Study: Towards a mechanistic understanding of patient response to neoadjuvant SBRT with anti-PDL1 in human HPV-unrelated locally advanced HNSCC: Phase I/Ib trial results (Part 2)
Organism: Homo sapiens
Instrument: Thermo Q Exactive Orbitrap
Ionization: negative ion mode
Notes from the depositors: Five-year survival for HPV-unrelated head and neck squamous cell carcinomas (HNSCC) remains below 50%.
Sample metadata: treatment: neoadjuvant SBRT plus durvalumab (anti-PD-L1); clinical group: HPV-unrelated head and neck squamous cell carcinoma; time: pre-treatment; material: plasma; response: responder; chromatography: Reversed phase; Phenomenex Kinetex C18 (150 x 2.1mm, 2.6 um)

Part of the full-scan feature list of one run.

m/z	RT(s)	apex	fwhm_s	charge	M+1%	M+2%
277.144	118	7.9e3	7	-	-	-
530.302	118	1.2e5	3	1	28	28
215.165	118	1.2e5	2	-	-	-
141.091	118	6.2e4	2	-	-	-
433.236	118	6.1e4	2	1	27	-
480.309	118	6.1e4	6	1	22	-
112.987	118	5.6e4	4	-	-	-
269.176	118	4.3e4	5	1	13	-
323.190	118	3.2e4	2	-	-	-
589.303	118	2.9e4	2	-	-	-
221.103	118	2.4e4	7	-	-	-
366.166	118	1.8e4	9	-	-	-
183.010	118	1.7e4	3	-	-	-
164.082	118	1.4e4	9	-	-	-
417.266	118	1.3e4	2	-	-	-
391.317	118	1.3e4	9	-	-	-
166.061	118	1.3e4	2	-	-	-
377.301	118	1.3e4	13	-	-	-
403.288	118	9.5e3	11	-	-	-
329.197	118	7.8e3	4	-	-	-
291.160	118	7.6e3	3	-	-	-
430.182	118	7.0e3	6	-	-	-
139.061	118	6.1e3	5	-	-	-
199.133	119	2.0e5	2	1	10	-
213.149	119	5.7e4	3	-	-	-
467.286	119	4.8e4	14	1	33	-
283.191	119	4.8e4	7	1	21	-
397.226	119	4.0e4	2	-	-	-
411.170	119	3.0e4	11	1	23	-
366.221	119	1.7e4	9	-	-	-
285.207	119	1.6e4	3	-	-	-
425.185	119	1.3e4	8	-	-	-
371.138	119	1.3e4	4	-	-	-
443.196	119	1.2e4	5	-	-	-
297.170	119	7.4e3	2	-	-	-
449.294	119	6.3e3	6	-	-	-
446.170	119	5.8e3	5	-	-	-
244.931	119	5.0e3	5	-	-	-
270.208	119	8.7e4	2	-	-	-
307.195	119	3.8e4	2	-	-	-
367.215	119	2.2e4	3	-	-	-
269.212	119	8.7e3	3	-	-	-
383.174	119	8.2e3	8	-	-	-
833.607	119	5.2e3	4	-	-	-
385.260	120	1.1e5	2	-	-	-
257.176	120	8.6e4	4	1	15	-
453.286	120	7.7e4	3	-	-	-
599.321	120	3.9e4	2	-	-	-
177.091	120	3.0e4	2	-	-	-
467.301	120	2.6e4	3	-	-	-
281.176	120	1.7e4	5	-	-	-
455.267	120	8.4e3	3	-	-	-
566.346	120	1.8e5	3	1	30	-
580.362	120	9.9e4	3	1	33	-
556.317	120	1.8e4	3	-	-	-
268.192	121	1.5e4	6	-	-	-
343.213	121	6.5e3	2	-	-	-
391.287	121	1.2e4	4	-	-	-
129.029	121	5.7e3	4	-	-	-
229.180	122	1.8e4	2	-	-	-
121.028	122	2.1e4	3	-	-	-
819.550	122	9.1e3	7	-	-	-
295.191	122	8.1e3	2	-	-	-
794.544	122	5.6e3	4	-	-	-
239.059	123	1.5e5	2	-	-	-
128.011	123	2.0e4	4	-	-	-
820.560	123	8.3e3	8	-	-	-
143.107	124	1.7e5	3	1	9	-
203.107	124	1.3e5	2	-	-	-
271.191	124	2.6e4	2	-	-	-
159.117	124	1.4e5	2	-	-	-
293.176	124	9.6e4	2	-	-	-
377.290	124	1.2e4	12	-	-	-
282.207	125	4.2e4	4	-	-	-
176.093	125	8.3e3	4	-	-	-
214.109	125	7.4e3	3	-	-	-
227.165	126	7.4e4	2	-	-	-
251.105	126	9.0e3	4	-	-	-
192.016	127	1.3e4	2	-	-	-
114.008	128	5.5e4	4	-	-	-
193.035	128	2.3e4	5	-	-	-
136.033	128	1.7e4	3	-	-	-
473.218	128	4.6e4	3	-	-	-
459.202	128	3.9e4	3	-	-	-
176.033	129	2.0e4	3	-	-	-
519.390	129	2.4e4	14	-	-	-
114.029	129	2.3e4	5	-	-	-
256.059	129	1.8e4	3	-	-	-
151.025	130	2.0e5	15	-	-	-
167.035	130	2.0e5	17	-	-	-
175.025	130	2.0e5	17	-	-	-
190.036	130	1.9e5	19	-	-	-
158.010	130	1.9e5	20	-	-	-
148.014	130	1.8e5	19	-	-	-
148.025	130	1.8e5	20	-	-	-
98.035	130	1.7e5	15	-	-	-
177.041	130	1.7e5	17	-	-	-
169.015	130	1.5e5	19	-	-	-
149.009	130	1.5e5	15	-	-	-
129.032	130	1.3e5	18	-	-	-
160.038	130	1.2e5	20	-	-	-
225.052	130	1.2e5	20	-	-	-
121.003	130	1.2e5	14	-	-	-
311.223	130	1.1e5	2	-	-	-
99.990	130	1.1e5	13	-	-	-
164.045	130	1.0e5	14	-	-	-
109.998	130	9.9e4	14	-	-	-
204.052	130	9.8e4	20	-	-	-
126.030	130	9.8e4	15	-	-	-
193.026	130	9.7e4	18	-	-	-
173.033	130	9.6e4	20	-	-	-
197.046	130	8.8e4	18	-	-	-
148.038	130	8.8e4	17	-	-	-
139.025	130	8.7e4	14	-	-	-
100.014	130	8.5e4	15	-	-	-
158.022	130	8.4e4	20	-	-	-
214.036	130	7.7e4	17	-	-	-
215.068	130	7.6e4	20	-	-	-
75.007	130	7.6e4	10	-	-	-
216.052	130	7.5e4	19	-	-	-
210.053	130	7.2e4	19	-	-	-
215.032	130	6.9e4	20	-	-	-
229.047	130	6.8e4	19	-	-	-
192.031	130	6.7e4	20	-	-	-
105.008	130	6.6e4	13	-	-	-
200.021	130	6.4e4	21	-	-	-
179.056	130	6.4e4	17	-	-	-
238.048	130	6.1e4	20	-	-	-
208.037	130	5.8e4	17	-	-	-
164.033	130	5.8e4	13	-	-	-
124.998	130	5.5e4	14	-	-	-
185.021	130	5.5e4	13	-	-	-
243.063	130	5.1e4	14	-	-	-
100.003	130	5.0e4	15	-	-	-
157.034	130	4.8e4	18	-	-	-
179.020	130	4.6e4	16	-	-	-
203.057	130	4.6e4	16	-	-	-
159.041	130	4.4e4	18	-	-	-
192.052	130	4.3e4	13	-	-	-
157.027	130	4.2e4	8	-	-	-
146.009	130	4.1e4	9	-	-	-
226.036	130	4.1e4	20	-	-	-
226.048	130	4.0e4	15	-	-	-
220.037	130	4.0e4	21	-	-	-
141.029	130	3.9e4	9	-	-	-
211.049	130	3.9e4	14	-	-	-
109.027	130	3.9e4	21	-	-	-
227.032	130	3.9e4	13	-	-	-
189.028	130	3.8e4	18	-	-	-
196.038	130	3.6e4	19	-	-	-
230.068	130	3.6e4	21	-	-	-
235.037	130	3.5e4	19	-	-	-
136.998	130	3.5e4	19	-	-	-
263.080	130	3.3e4	18	-	-	-
279.075	130	3.1e4	4	-	-	-
255.063	130	3.0e4	18	-	-	-
249.064	130	2.9e4	3	-	-	-
83.995	130	2.6e4	6	-	-	-
253.048	130	2.6e4	3	-	-	-
194.021	130	2.6e4	11	-	-	-
215.057	130	2.5e4	4	-	-	-
236.032	130	2.4e4	3	-	-	-
164.009	130	2.3e4	4	-	-	-
120.032	131	2.3e4	7	-	-	-
93.019	132	1.8e5	13	-	-	-
121.998	132	1.8e5	15	-	-	-
185.046	132	1.7e5	20	-	-	-
146.022	132	1.7e5	20	-	-	-
96.008	132	1.7e5	12	-	-	-
180.031	132	1.6e5	18	-	-	-
135.019	132	1.4e5	15	-	-	-
114.008	132	1.4e5	8	-	-	-
132.006	132	1.3e5	14	-	-	-
160.014	132	1.3e5	19	-	-	-
121.039	132	1.2e5	21	-	-	-
160.050	132	1.2e5	21	-	-	-
133.039	132	1.2e5	24	-	-	-
96.019	132	1.2e5	14	-	-	-
137.046	132	1.1e5	21	-	-	-
181.051	132	1.1e5	20	-	-	-
128.024	132	1.1e5	13	-	-	-
146.054	132	1.1e5	22	-	-	-
67.029	132	9.9e4	21	-	-	-
145.027	132	9.8e4	17	-	-	-
129.019	132	9.5e4	17	-	-	-
170.010	132	9.1e4	15	-	-	-
196.026	132	9.0e4	20	-	-	-
208.062	132	8.5e4	18	-	-	-
80.024	132	8.5e4	26	-	-	-
165.020	132	8.4e4	18	-	-	-
391.285	132	8.2e4	2	-	-	-
84.008	132	8.0e4	13	-	-	-
137.034	132	8.0e4	20	-	-	-
144.039	132	7.9e4	15	-	-	-
123.038	132	7.8e4	15	-	-	-
187.036	132	7.3e4	20	-	-	-
94.011	132	7.0e4	13	-	-	-
152.045	132	6.9e4	15	-	-	-
137.022	132	6.6e4	13	-	-	-
77.013	132	6.6e4	13	-	-	-
